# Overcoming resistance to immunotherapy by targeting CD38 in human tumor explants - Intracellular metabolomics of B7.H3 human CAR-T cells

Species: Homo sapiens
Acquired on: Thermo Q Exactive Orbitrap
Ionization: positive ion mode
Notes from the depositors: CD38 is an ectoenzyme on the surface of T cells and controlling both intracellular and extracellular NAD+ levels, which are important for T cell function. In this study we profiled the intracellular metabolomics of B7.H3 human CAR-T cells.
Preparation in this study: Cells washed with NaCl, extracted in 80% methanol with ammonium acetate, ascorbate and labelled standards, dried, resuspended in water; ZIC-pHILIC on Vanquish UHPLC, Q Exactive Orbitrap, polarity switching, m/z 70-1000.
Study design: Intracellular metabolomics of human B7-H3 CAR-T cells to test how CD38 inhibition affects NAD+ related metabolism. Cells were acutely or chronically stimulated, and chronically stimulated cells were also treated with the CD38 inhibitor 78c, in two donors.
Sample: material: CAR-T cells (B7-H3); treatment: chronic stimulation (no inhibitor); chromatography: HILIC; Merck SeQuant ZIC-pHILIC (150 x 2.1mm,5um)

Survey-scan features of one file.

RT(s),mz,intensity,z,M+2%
539,291.118,2.8e5,-,-
539,287.059,2.6e5,-,-
539,248.077,2.5e5,-,-
540,296.098,1.5e6,-,-
540,293.011,1.4e6,-,-
540,385.052,6.0e5,-,-
540,358.115,5.5e5,-,-
540,226.993,4.6e5,-,-
540,363.071,4.5e5,-,-
540,386.120,4.3e5,-,-
540,304.114,2.9e5,-,-
540,308.985,2.6e5,-,-
540,355.072,2.1e5,-,-
541,399.049,6.5e5,-,-
541,256.104,5.5e5,-,-
541,467.045,2.7e5,-,-
541,193.009,2.3e5,-,-
542,309.129,1.6e6,-,-
542,247.093,1.4e6,1,-
542,430.109,1.1e6,1,-
542,212.103,1.0e6,-,-
542,100.112,9.9e5,-,-
542,237.108,8.6e5,-,-
542,303.082,5.9e5,-,-
542,186.160,5.7e5,-,-
542,172.108,4.8e5,-,-
542,217.130,3.9e5,-,-
542,135.089,3.4e5,-,-
542,189.037,3.3e5,-,-
542,116.107,2.9e5,-,-
542,262.092,2.4e5,-,-
542,402.114,2.4e5,-,-
542,316.114,2.3e5,-,-
542,314.096,2.0e5,-,-
543,345.056,1.3e6,-,-
543,176.092,7.8e5,-,-
543,367.039,4.3e5,-,-
543,292.014,4.1e5,-,-
543,404.130,3.6e5,-,-
543,274.056,3.5e5,-,-
543,154.057,3.2e5,-,-
543,370.988,3.1e5,-,-
543,203.103,2.5e5,-,-
543,389.021,2.4e5,-,-
543,495.136,2.4e5,-,-
543,350.118,2.2e5,-,-
543,225.124,2.0e5,-,-
545,104.110,1.1e6,-,-
545,119.045,9.2e5,-,-
545,222.097,7.5e5,-,-
545,104.112,5.4e5,-,-
545,182.085,3.8e5,-,-
545,229.130,2.7e5,-,-
545,104.079,2.5e5,-,-
546,258.061,8.5e5,-,-
546,188.103,8.0e5,-,-
546,194.103,7.0e5,-,-
546,111.055,4.2e5,-,-
546,106.111,2.9e5,-,-
546,179.082,2.8e5,-,-
546,346.125,2.4e5,-,-
546,131.082,2.0e5,-,-
547,277.103,1.6e6,1,-
547,155.045,1.2e6,-,-
547,86.097,1.1e6,-,-
547,273.120,9.6e5,-,-
547,349.114,9.4e5,-,-
547,280.102,4.9e5,-,-
547,385.136,3.3e5,-,-
547,297.057,2.7e5,-,-
547,210.088,2.2e5,-,-
548,201.135,1.1e6,-,-
548,358.125,5.1e5,-,-
548,238.092,2.7e5,-,-
548,177.087,2.1e5,-,-
548,190.071,2.1e5,-,-
549,216.098,5.1e5,-,-
549,214.032,3.6e5,-,-
549,232.043,2.7e5,-,-
549,203.053,2.5e5,-,-
549,180.113,2.2e5,-,-
550,323.095,2.0e6,1,-
550,170.058,1.6e6,-,-
550,435.159,7.0e5,-,-
550,345.077,5.8e5,-,-
550,122.071,4.6e5,-,-
550,559.159,4.4e5,-,-
550,307.027,3.5e5,-,-
550,121.069,3.5e5,-,-
550,233.113,3.0e5,-,-
550,248.035,2.1e5,-,-
551,265.112,1.3e6,1,10
551,426.048,8.2e5,1,-
551,229.118,6.0e5,-,-
551,128.954,5.1e5,-,-
553,214.119,1.4e6,1,-
553,73.076,1.2e6,-,-
553,136.062,6.8e5,-,-
553,181.097,5.8e5,-,-
553,155.107,4.5e5,-,-
553,74.060,4.1e5,-,-
554,370.053,5.9e5,-,-
555,173.056,9.7e5,-,-
555,215.104,4.6e5,-,-
556,228.098,1.4e6,1,-
556,147.071,9.5e5,-,-
556,130.045,8.8e5,-,-
556,140.082,5.9e5,-,-
556,191.041,4.8e5,-,-
556,130.044,4.7e5,-,-
556,147.086,2.7e5,-,-
556,249.121,2.7e5,-,-
557,209.077,9.8e5,-,-
557,315.154,5.1e5,-,-
557,151.048,3.1e5,-,-
557,225.054,3.0e5,-,-
557,392.288,2.8e5,-,-
557,314.135,2.2e5,-,-
558,101.071,1.9e6,-,-
558,110.027,1.2e6,-,-
558,332.562,9.6e5,2,-
558,198.088,5.7e5,-,-
558,250.105,3.4e5,-,-
558,90.091,3.2e5,-,-
558,112.039,3.0e5,-,-
558,198.113,2.6e5,-,-
558,152.032,2.3e5,-,-
558,185.033,2.1e5,-,-
560,148.074,1.3e6,-,-
560,353.082,6.8e5,-,-
560,232.082,5.9e5,-,-
560,316.983,2.6e5,-,-
560,154.045,2.5e5,-,-
560,154.061,2.3e5,-,-
560,185.960,2.3e5,-,-
561,130.054,7.8e5,-,-
561,131.047,5.0e5,-,-
561,147.069,4.7e5,-,-
562,169.986,1.6e6,-,-
562,153.066,8.4e5,-,-
562,147.125,2.4e5,-,-
562,202.119,2.2e5,-,-
562,108.012,2.0e5,-,-
563,190.108,1.6e6,-,-
563,148.004,1.4e6,-,-
563,259.093,5.9e5,-,-
563,251.037,5.5e5,-,-
563,168.069,3.2e5,-,-
563,168.113,2.7e5,-,-
563,207.124,2.6e5,-,-
563,216.063,2.5e5,-,-
563,85.028,2.2e5,-,-
564,90.055,2.0e6,-,-
564,398.033,4.4e5,-,-
564,368.109,3.1e5,-,-
564,212.085,2.8e5,-,-
564,523.049,2.6e5,-,-
564,420.015,2.2e5,-,-
565,144.982,1.4e6,-,-
565,381.080,1.0e6,-,-
565,167.049,7.7e5,-,-
565,295.114,6.0e5,-,-
565,325.113,3.4e5,-,-
565,127.039,3.3e5,-,-
565,143.049,3.3e5,-,-
565,156.102,2.5e5,-,-
565,422.106,2.4e5,-,-
565,343.123,2.1e5,-,-
567,139.087,1.1e6,-,-
567,346.125,6.8e5,-,-
567,254.114,4.5e5,-,-
567,457.158,4.2e5,-,-
567,361.058,3.2e5,-,-
567,548.127,3.1e5,-,-
567,157.061,3.1e5,-,-
567,156.113,2.9e5,-,-
568,155.043,1.8e6,-,-
568,202.082,9.7e5,-,-
568,87.055,9.6e5,-,-
568,268.103,8.2e5,-,-
568,116.034,7.9e5,-,-
568,177.040,3.5e5,-,-
568,302.995,3.4e5,-,-
568,461.067,3.3e5,-,-
568,383.039,3.1e5,-,-
568,145.050,2.2e5,-,-
568,297.043,2.1e5,-,-
569,445.093,2.0e6,1,-
569,298.040,8.0e5,-,-
569,442.090,4.3e5,-,-
569,263.003,4.2e5,-,-
569,473.120,2.2e5,-,-
569,281.062,2.2e5,-,-
569,88.039,2.0e5,-,-
569,146.081,2.0e5,-,-
570,136.087,5.5e5,-,-
570,158.093,4.1e5,-,-
570,199.072,3.0e5,-,-
570,386.119,3.0e5,-,-
570,380.973,2.1e5,-,-
